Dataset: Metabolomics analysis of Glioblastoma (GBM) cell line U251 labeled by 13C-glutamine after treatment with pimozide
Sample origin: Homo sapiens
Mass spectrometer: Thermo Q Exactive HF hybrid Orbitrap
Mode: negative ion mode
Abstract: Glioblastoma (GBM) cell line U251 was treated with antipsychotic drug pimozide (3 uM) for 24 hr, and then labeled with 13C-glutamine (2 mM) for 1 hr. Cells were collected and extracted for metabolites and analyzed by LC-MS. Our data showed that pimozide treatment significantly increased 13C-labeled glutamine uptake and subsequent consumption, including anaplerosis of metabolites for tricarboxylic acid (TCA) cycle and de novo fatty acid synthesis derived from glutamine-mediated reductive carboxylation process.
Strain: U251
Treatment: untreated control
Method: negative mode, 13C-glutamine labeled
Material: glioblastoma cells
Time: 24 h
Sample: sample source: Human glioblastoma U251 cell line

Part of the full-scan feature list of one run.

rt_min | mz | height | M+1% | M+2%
1.03 | 134.047 | 7.7e5 | - | -
1.04 | 170.871 | 1.3e6 | - | -
1.04 | 88.040 | 1.1e6 | - | -
1.04 | 128.878 | 1.0e6 | - | -
1.04 | 172.868 | 8.0e5 | - | -
1.04 | 180.900 | 3.4e5 | - | -
1.04 | 127.001 | 3.0e5 | - | -
1.04 | 138.921 | 3.0e5 | - | -
1.04 | 358.841 | 2.9e5 | - | -
1.04 | 180.973 | 2.5e5 | - | -
1.04 | 145.999 | 2.4e5 | - | -
1.04 | 232.897 | 2.3e5 | - | -
1.04 | 140.918 | 2.1e5 | - | -
1.04 | 126.003 | 2.0e5 | - | -
1.04 | 246.873 | 2.0e5 | - | -
1.04 | 128.892 | 1.9e5 | - | -
1.04 | 170.944 | 1.4e6 | - | -
1.04 | 296.890 | 1.3e6 | - | -
1.04 | 118.931 | 1.2e6 | - | -
1.04 | 298.887 | 7.9e5 | - | -
1.04 | 238.931 | 7.3e5 | - | -
1.04 | 116.972 | 6.5e5 | - | -
1.04 | 129.976 | 5.1e5 | - | -
1.04 | 164.909 | 4.1e5 | - | -
1.04 | 588.592 | 4.0e5 | - | -
1.04 | 412.807 | 4.0e5 | - | -
1.04 | 306.829 | 3.9e5 | - | -
1.04 | 156.028 | 3.8e5 | - | -
1.04 | 418.751 | 3.6e5 | - | -
1.04 | 414.714 | 3.6e5 | - | -
1.04 | 422.746 | 3.6e5 | - | -
1.04 | 268.103 | 3.5e5 | - | -
1.04 | 524.637 | 3.5e5 | - | -
1.04 | 163.991 | 3.2e5 | - | -
1.04 | 244.897 | 2.9e5 | - | -
1.04 | 240.928 | 2.9e5 | - | -
1.04 | 350.809 | 2.8e5 | - | -
1.04 | 590.587 | 2.7e5 | - | -
1.04 | 118.969 | 2.7e5 | - | -
1.04 | 582.647 | 2.6e5 | - | -
1.04 | 393.939 | 2.6e5 | - | -
1.04 | 191.995 | 2.5e5 | - | -
1.04 | 299.880 | 2.2e5 | - | -
1.04 | 302.855 | 2.0e5 | - | -
1.04 | 466.730 | 1.9e5 | - | -
1.04 | 300.879 | 1.8e5 | - | -
1.04 | 312.864 | 1.7e5 | - | -
1.04 | 488.736 | 1.7e5 | - | -
1.04 | 306.919 | 1.6e5 | - | -
1.04 | 452.705 | 1.6e6 | - | -
1.04 | 296.801 | 1.6e6 | - | -
1.04 | 290.855 | 1.5e6 | - | -
1.04 | 104.035 | 1.5e6 | - | -
1.04 | 352.762 | 1.4e6 | - | -
1.04 | 282.823 | 1.4e6 | - | -
1.04 | 404.775 | 1.4e6 | - | -
1.04 | 392.750 | 1.3e6 | - | -
1.04 | 462.733 | 1.2e6 | - | -
1.04 | 348.814 | 1.1e6 | - | -
1.04 | 304.832 | 1.1e6 | - | -
1.04 | 512.660 | 9.7e5 | - | -
1.04 | 164.957 | 9.6e5 | - | -
1.04 | 406.772 | 9.4e5 | - | -
1.04 | 302.835 | 8.8e5 | - | -
1.04 | 236.845 | 8.8e5 | - | -
1.04 | 161.994 | 8.8e5 | - | -
1.04 | 464.730 | 8.7e5 | - | -
1.04 | 402.778 | 8.6e5 | - | -
1.04 | 456.699 | 8.6e5 | - | -
1.04 | 234.848 | 8.3e5 | - | -
1.04 | 570.620 | 8.3e5 | - | -
1.04 | 450.708 | 8.3e5 | - | -
1.04 | 381.913 | 8.0e5 | - | -
1.04 | 350.765 | 7.8e5 | - | -
1.04 | 398.741 | 7.6e5 | - | -
1.04 | 354.848 | 7.3e5 | - | -
1.04 | 470.673 | 7.2e5 | - | -
1.04 | 356.846 | 7.1e5 | - | -
1.04 | 514.655 | 7.0e5 | - | -
1.04 | 460.736 | 6.7e5 | - | -
1.04 | 568.623 | 6.7e5 | - | -
1.04 | 412.716 | 6.6e5 | - | -
1.04 | 520.692 | 6.5e5 | - | -
1.04 | 362.791 | 6.5e5 | - | -
1.04 | 235.056 | 6.4e5 | - | -
1.04 | 352.783 | 6.2e5 | - | -
1.04 | 414.804 | 6.1e5 | - | -
1.04 | 528.633 | 6.0e5 | - | -
1.04 | 522.689 | 5.8e5 | - | -
1.04 | 478.705 | 5.7e5 | - | -
1.04 | 526.638 | 5.6e5 | - | -
1.04 | 572.616 | 5.6e5 | - | -
1.04 | 420.748 | 5.1e5 | - | -
1.04 | 584.599 | 5.1e5 | - | -
1.04 | 172.941 | 4.8e5 | - | -
1.04 | 330.142 | 4.8e5 | - | -
1.04 | 360.793 | 4.7e5 | - | -
1.04 | 333.983 | 4.7e5 | - | -
1.04 | 480.704 | 4.5e5 | - | -
1.04 | 578.650 | 4.3e5 | - | -
1.04 | 596.624 | 4.3e5 | - | -
1.04 | 580.648 | 4.2e5 | - | -
1.04 | 472.763 | 4.1e5 | - | -
1.04 | 323.146 | 4.1e5 | - | -
1.04 | 298.798 | 4.1e5 | - | -
1.04 | 356.756 | 4.1e5 | - | -
1.04 | 364.787 | 3.9e5 | - | -
1.04 | 203.020 | 3.7e5 | - | -
1.04 | 416.801 | 3.5e5 | - | -
1.04 | 466.681 | 3.5e5 | - | -
1.04 | 276.024 | 3.5e5 | - | -
1.04 | 354.780 | 3.4e5 | - | -
1.04 | 391.941 | 3.4e5 | - | -
1.04 | 474.759 | 3.3e5 | - | -
1.04 | 470.766 | 3.2e5 | - | -
1.04 | 644.555 | 3.2e5 | - | -
1.04 | 536.666 | 3.2e5 | - | -
1.04 | 408.770 | 3.2e5 | - | -
1.04 | 238.842 | 3.2e5 | - | -
1.04 | 814.393 | 3.1e5 | - | -
1.04 | 275.952 | 3.0e5 | - | -
1.04 | 340.830 | 3.0e5 | - | -
1.04 | 594.625 | 2.8e5 | - | -
1.04 | 530.721 | 2.8e5 | - | -
1.04 | 538.662 | 2.7e5 | - | -
1.04 | 522.645 | 2.1e5 | - | -
1.04 | 368.756 | 1.8e5 | - | -
1.04 | 396.744 | 1.6e6 | - | -
1.04 | 234.868 | 1.2e6 | - | -
1.04 | 383.908 | 1.1e6 | - | -
1.04 | 510.663 | 9.7e5 | - | -
1.04 | 354.759 | 9.4e5 | - | -
1.04 | 186.039 | 8.9e5 | - | -
1.04 | 340.782 | 8.8e5 | - | -
1.04 | 410.716 | 8.0e5 | - | -
1.04 | 236.865 | 7.9e5 | - | -
1.04 | 294.824 | 7.1e5 | - | -
1.04 | 586.599 | 6.9e5 | - | -
1.04 | 292.827 | 6.5e5 | - | -
1.04 | 408.721 | 6.2e5 | - | -
1.04 | 517.797 | 4.6e5 | - | -
1.04 | 472.674 | 4.4e5 | - | -
1.04 | 212.021 | 4.2e5 | - | -
1.04 | 544.625 | 3.9e5 | - | -
1.04 | 561.779 | 3.4e5 | - | -
1.04 | 244.876 | 3.4e5 | - | -
1.04 | 574.612 | 3.0e5 | - | -
1.04 | 516.648 | 2.7e5 | - | -
1.04 | 310.777 | 2.1e5 | - | -
1.04 | 451.897 | 2.0e5 | - | -
1.04 | 335.979 | 1.9e5 | - | -
1.04 | 617.741 | 1.8e5 | - | -
1.04 | 304.852 | 1.7e5 | - | -
1.04 | 222.915 | 5.2e5 | - | -
1.04 | 121.944 | 4.9e5 | - | -
1.04 | 298.751 | 3.7e5 | - | -
1.04 | 426.715 | 3.4e5 | - | -
1.04 | 510.622 | 3.3e5 | - | -
1.04 | 503.634 | 3.2e5 | - | -
1.04 | 638.517 | 2.8e5 | - | -
1.04 | 399.884 | 1.9e5 | - | -
1.04 | 128.960 | 1.8e5 | - | -
1.04 | 515.641 | 1.7e5 | - | -
1.04 | 269.929 | 1.6e5 | - | -
1.04 | 450.667 | 1.6e5 | - | -
1.05 | 810.397 | 5.3e5 | - | -
1.05 | 120.928 | 4.8e5 | - | -
1.05 | 508.667 | 4.8e5 | - | -
1.05 | 350.786 | 4.7e5 | - | -
1.05 | 530.622 | 3.5e5 | - | -
1.05 | 602.581 | 3.5e5 | - | -
1.05 | 298.114 | 3.2e5 | - | -
1.05 | 478.618 | 3.2e5 | - | -
1.05 | 575.756 | 2.9e5 | - | -
1.05 | 304.743 | 1.6e5 | - | -
1.05 | 486.667 | 3.8e5 | - | -
1.05 | 796.419 | 3.2e5 | - | -
1.05 | 660.542 | 1.7e5 | - | -
1.05 | 178.007 | 1.3e6 | - | -
1.05 | 228.813 | 1.0e6 | - | -
1.05 | 404.686 | 9.8e5 | - | -
1.05 | 618.551 | 7.5e5 | - | -
1.05 | 457.842 | 5.8e5 | - | -
1.05 | 566.581 | 5.1e5 | - | -
1.05 | 812.393 | 4.3e5 | - | -
1.05 | 474.624 | 4.1e5 | - | -
1.05 | 405.885 | 2.9e5 | - | -
1.05 | 239.924 | 2.9e5 | - | -
1.05 | 532.580 | 2.6e5 | - | -
1.05 | 520.646 | 2.0e5 | - | -
1.05 | 119.947 | 1.6e6 | - | -
1.05 | 224.819 | 1.5e6 | - | -
1.05 | 340.736 | 1.4e6 | - | -
1.05 | 388.759 | 1.4e6 | - | -
1.05 | 168.858 | 1.4e6 | - | -
1.05 | 440.679 | 1.3e6 | - | -
1.05 | 516.608 | 1.3e6 | - | -
1.05 | 520.603 | 1.3e6 | - | -
1.05 | 166.860 | 1.2e6 | - | -
1.05 | 462.644 | 1.1e6 | - | -
